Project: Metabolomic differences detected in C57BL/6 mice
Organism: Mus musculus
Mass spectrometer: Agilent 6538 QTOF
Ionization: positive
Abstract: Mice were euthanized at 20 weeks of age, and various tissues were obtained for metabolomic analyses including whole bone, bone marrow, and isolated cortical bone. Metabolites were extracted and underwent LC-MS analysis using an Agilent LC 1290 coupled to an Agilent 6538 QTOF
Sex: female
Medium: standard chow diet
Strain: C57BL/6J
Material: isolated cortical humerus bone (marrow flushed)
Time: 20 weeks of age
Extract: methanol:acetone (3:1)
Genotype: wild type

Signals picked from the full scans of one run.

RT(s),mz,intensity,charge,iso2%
304,147.041,3.0e4,-,-
304,241.152,2.5e4,-,-
304,131.046,2.2e4,-,-
304,387.277,1.6e4,1,-
304,144.062,1.5e4,-,-
305,148.038,6.3e4,-,-
305,310.169,3.6e4,1,-
305,176.159,2.4e4,1,-
305,213.119,1.4e4,-,-
305,291.151,1.2e4,1,-
307,204.093,2.2e4,-,-
308,229.149,2.2e5,-,-
308,100.109,1.3e5,1,-
308,230.155,2.9e4,-,-
308,436.209,2.8e4,2,-
308,833.464,2.2e4,1,-
308,130.048,1.9e4,-,-
308,849.434,1.9e4,1,25
308,214.003,1.9e4,-,-
308,485.351,1.9e4,1,-
308,174.143,1.4e4,-,-
309,365.293,8.3e4,1,-
309,428.227,3.7e4,2,-
309,173.199,1.3e4,-,-
309,128.140,1.3e4,-,-
309,229.976,1.2e4,-,-
311,836.530,3.7e4,1,-
311,288.068,3.2e4,1,8
311,270.060,1.4e4,-,-
312,357.209,6.2e4,1,-
312,164.028,2.3e4,-,-
312,310.052,1.9e4,-,-
312,812.533,1.8e4,1,-
312,332.034,1.7e4,1,-
312,126.019,1.6e4,-,-
312,274.185,1.5e4,1,-
312,288.197,1.4e4,-,-
312,273.178,1.1e4,-,-
313,348.007,2.0e4,1,17
315,124.086,1.2e6,1,-
315,138.101,8.8e4,-,-
315,530.279,1.1e4,1,-
316,152.115,1.2e4,-,-
317,381.243,1.5e4,1,11
317,788.534,1.1e4,1,-
319,116.069,2.6e5,1,-
319,160.031,4.2e4,1,-
319,136.110,2.1e4,-,-
319,176.007,1.1e4,-,-
320,296.044,1.7e4,-,-
320,365.273,1.4e4,-,-
322,397.250,2.6e4,1,6
322,790.547,1.5e4,1,-
323,450.237,4.8e4,2,-
323,877.485,1.9e4,1,19
323,299.121,1.7e4,1,-
323,132.099,1.6e4,-,-
323,458.228,1.6e4,2,-
324,158.114,1.0e5,1,-
324,357.241,2.2e4,1,-
324,207.010,1.5e4,-,-
326,144.099,1.3e5,1,-
326,191.038,3.6e4,-,-
326,166.079,1.3e4,-,-
327,156.039,5.9e4,-,-
327,283.160,2.4e4,1,-
327,100.956,2.1e4,-,-
327,297.176,1.4e4,1,-
328,140.066,1.7e5,1,-
328,257.141,1.4e5,1,2
330,130.048,4.7e4,-,-
331,133.928,2.3e4,-,-
331,120.097,1.7e4,-,-
332,135.923,1.2e4,-,-
334,466.326,4.9e4,1,5
334,464.308,4.1e4,1,-
335,460.277,1.5e4,1,-
335,462.294,1.1e4,1,-
337,438.289,1.2e5,1,4
337,472.255,4.2e4,2,-
337,100.953,1.5e4,-,-
337,385.267,1.2e4,1,-
337,530.319,1.1e4,1,-
339,118.082,1.5e6,1,-
339,526.290,2.8e5,1,12
339,502.284,6.8e4,1,-
339,548.272,4.1e4,1,-
339,570.247,1.2e4,1,-
342,480.300,4.9e4,1,-
342,524.265,1.3e4,-,-
343,482.322,1.7e5,1,6
343,454.290,7.1e4,1,4
343,478.290,3.1e4,-,-
343,504.297,3.0e4,1,-
346,476.269,1.2e4,1,-
350,192.097,6.5e4,1,-
352,627.526,4.4e4,1,20
352,494.264,3.4e4,2,-
352,909.534,2.8e4,1,-
352,887.555,1.6e4,1,21
353,878.557,3.4e4,1,-
354,220.064,1.2e4,-,-
354,440.308,1.2e4,1,-
356,854.560,4.0e4,1,-
357,790.566,3.8e4,1,-
358,834.589,5.6e5,1,21
358,832.571,1.8e5,1,-
358,856.574,5.8e4,1,28
358,852.540,2.4e4,1,-
360,810.591,3.6e5,1,21
360,830.555,2.6e5,1,-
360,818.591,2.7e4,1,-
360,820.602,2.4e4,-,-
360,766.569,1.4e4,1,-
361,806.556,1.6e6,1,24
361,828.542,1.5e5,1,-
361,804.542,9.8e4,1,-
361,792.582,5.2e4,1,-
361,796.611,4.7e4,1,-
361,838.623,2.4e4,1,22
361,844.516,2.2e4,1,-
361,886.502,1.5e4,1,46
362,782.559,6.3e5,1,-
362,794.600,5.6e4,1,-
362,814.616,2.2e4,1,-
364,768.583,1.0e5,1,-
364,778.526,1.9e4,1,-
365,786.592,4.6e5,1,-
365,788.602,2.5e5,1,15
365,784.574,2.2e5,1,-
365,516.277,4.4e4,1,-
365,770.599,3.8e4,1,-
365,524.265,1.1e4,2,-
367,780.546,7.4e4,1,-
367,772.609,5.3e4,1,-
367,774.621,2.7e4,1,-
367,798.536,1.7e4,1,-
367,800.641,1.3e4,1,-
368,760.572,1.1e6,1,-
368,758.560,7.1e5,1,-
368,754.523,1.8e4,-,-
368,840.517,1.3e4,1,69
369,746.596,2.4e5,1,-
369,732.542,1.4e5,1,-
369,744.582,1.1e5,1,-
369,718.565,3.0e4,1,-
369,730.529,1.9e4,1,-
371,734.557,1.8e6,1,11
371,756.540,1.9e5,1,-
371,748.612,9.6e4,1,10
371,478.320,4.1e4,1,6
371,394.745,1.2e4,-,-
372,720.580,4.8e5,1,10
372,742.562,4.1e4,1,-
372,814.497,1.8e4,-,-
373,706.534,1.5e5,1,10
373,692.552,2.6e4,1,-
373,728.509,1.8e4,1,-
379,538.293,2.8e4,2,-
379,427.292,2.7e4,2,-
380,853.574,2.4e4,1,44
380,526.306,1.4e4,1,10
380,428.292,1.1e4,2,-
388,186.105,3.0e4,-,-
388,230.092,3.0e4,1,-
388,127.028,2.4e4,-,-
391,560.300,2.7e4,2,-
394,813.673,3.9e5,1,-
394,815.688,2.1e5,1,12
394,835.654,5.3e4,1,-
394,435.302,3.0e4,2,-
394,398.332,2.7e4,-,-
394,399.346,2.2e4,2,-
394,436.304,1.6e4,2,-
394,398.839,1.5e4,-,-
395,811.661,2.2e5,1,-
395,801.674,3.3e4,1,16
395,434.301,3.3e4,2,-
395,833.645,3.1e4,1,-
395,837.676,2.6e4,1,31
395,433.294,1.6e4,2,-
396,809.641,2.8e4,1,-
396,344.158,2.3e4,1,-
396,385.328,2.1e4,2,-
396,124.963,1.9e4,-,-
396,785.646,1.6e4,-,-
398,787.655,1.4e5,1,17
398,705.582,7.4e4,1,11
398,759.633,5.6e4,1,15
401,731.601,1.6e5,1,13
401,753.577,2.7e4,1,12
401,357.294,1.7e4,1,-
401,358.136,1.5e4,-,-
401,453.838,1.1e4,-,-
402,343.281,6.0e4,2,-
402,184.070,5.8e4,1,-
402,264.262,2.7e4,-,-
402,242.126,2.0e4,-,-
402,286.117,2.0e4,1,-
402,379.751,1.3e4,-,-
403,703.569,6.9e5,1,-
403,725.546,1.1e5,1,14
403,370.241,2.8e4,2,-
403,379.243,2.8e4,-,-
403,203.145,2.5e4,-,-
403,380.246,2.3e4,2,-
403,582.319,2.2e4,2,-
403,105.951,1.6e4,-,-
403,689.554,1.2e4,-,-
403,371.239,1.1e4,-,-
406,719.563,2.2e4,-,-
407,131.927,2.8e4,1,-
409,100.956,3.6e4,-,-
413,480.338,3.4e4,1,-
416,568.330,1.1e6,1,-
416,570.346,9.8e4,1,14
416,303.643,2.1e4,2,-
416,311.628,2.1e4,2,-
416,240.095,1.8e4,1,-
416,1135.660,1.7e4,1,31
416,302.626,1.5e4,-,-
416,622.249,1.2e4,1,-
416,1157.638,1.1e4,1,-
417,544.330,2.3e5,1,-
417,590.311,1.9e5,1,14
417,546.344,1.4e5,1,-
417,566.317,5.2e4,1,-
417,604.326,1.9e4,2,-
417,562.318,1.3e4,-,-
418,524.361,4.2e5,1,6
418,522.348,2.3e5,1,-
418,281.658,1.4e4,2,-
420,510.352,1.5e4,-,-
421,520.331,2.3e5,1,-
421,542.319,5.6e4,-,-
421,312.027,5.1e4,1,36
421,543.316,1.6e4,-,-
421,239.234,1.2e4,-,-
422,496.331,1.3e6,1,5
422,518.318,3.4e5,1,-
422,104.104,1.1e5,1,-
422,267.642,6.0e4,2,-
422,534.291,3.5e4,-,-
422,1013.641,3.0e4,1,-
422,991.660,1.8e4,1,-
422,515.306,1.8e4,2,-
422,148.529,1.4e4,-,-
422,586.228,1.2e4,-,-
424,494.319,3.6e4,1,-
424,516.301,1.2e4,1,-
425,510.383,6.8e4,1,-
425,532.363,1.9e4,-,-
426,530.351,5.0e4,1,-
426,273.661,2.6e4,2,-
426,468.303,2.4e4,1,-
426,175.118,2.0e4,-,-
428,508.366,1.7e5,1,-
429,506.353,4.9e4,1,-
429,220.100,3.1e4,-,-
429,154.129,1.6e4,-,-
429,198.121,1.3e4,1,-
429,268.638,1.1e4,2,-
429,626.342,1.1e4,2,-
429,417.216,1.1e4,1,-
431,482.353,3.4e5,1,4
431,504.336,7.8e4,-,-
431,260.656,4.9e4,2,-
452,156.074,2.3e4,-,-
454,110.067,1.1e5,-,-
454,241.125,1.5e4,-,-
456,214.915,1.2e4,-,-
458,130.084,2.1e4,-,-
462,188.914,1.4e4,-,-
465,109.073,1.8e4,-,-
478,101.948,5.3e4,-,-
485,100.956,2.2e4,-,-
500,122.961,7.5e4,-,-
510,109.940,7.3e4,-,-
516,113.961,1.1e4,-,-
553,118.919,1.6e4,-,-
554,104.104,8.9e4,1,-
554,280.090,2.0e4,1,-
556,258.107,3.0e4,1,-
604,136.927,1.4e4,-,-
648,100.956,1.1e4,-,-
1056,113.006,1.2e4,-,-
1105,106.001,6.7e4,-,-
1109,194.932,1.1e4,-,-
1128,104.005,3.1e4,-,-
1137,131.999,2.3e4,-,-
1140,109.940,9.9e4,-,-
1143,112.954,1.1e4,-,-
1144,122.961,1.0e5,1,6
1151,113.961,1.6e4,-,-
1325,107.965,4.4e4,-,-
1331,124.086,1.7e6,1,-
1332,138.101,2.1e5,1,1
1334,152.115,2.7e4,1,-
1334,166.128,1.9e4,-,-
1336,147.087,1.1e4,-,-
1339,217.103,1.2e4,-,-
1340,166.133,1.9e4,-,-
1347,243.936,1.2e4,-,-
1355,284.326,1.8e4,-,-
1365,216.918,2.9e4,-,-
1370,200.950,1.4e4,-,-
1400,608.866,1.2e4,-,-
1404,137.106,1.9e4,-,-
1413,702.859,1.9e4,-,-
1424,702.850,1.7e4,1,-
1449,137.110,1.4e4,-,-
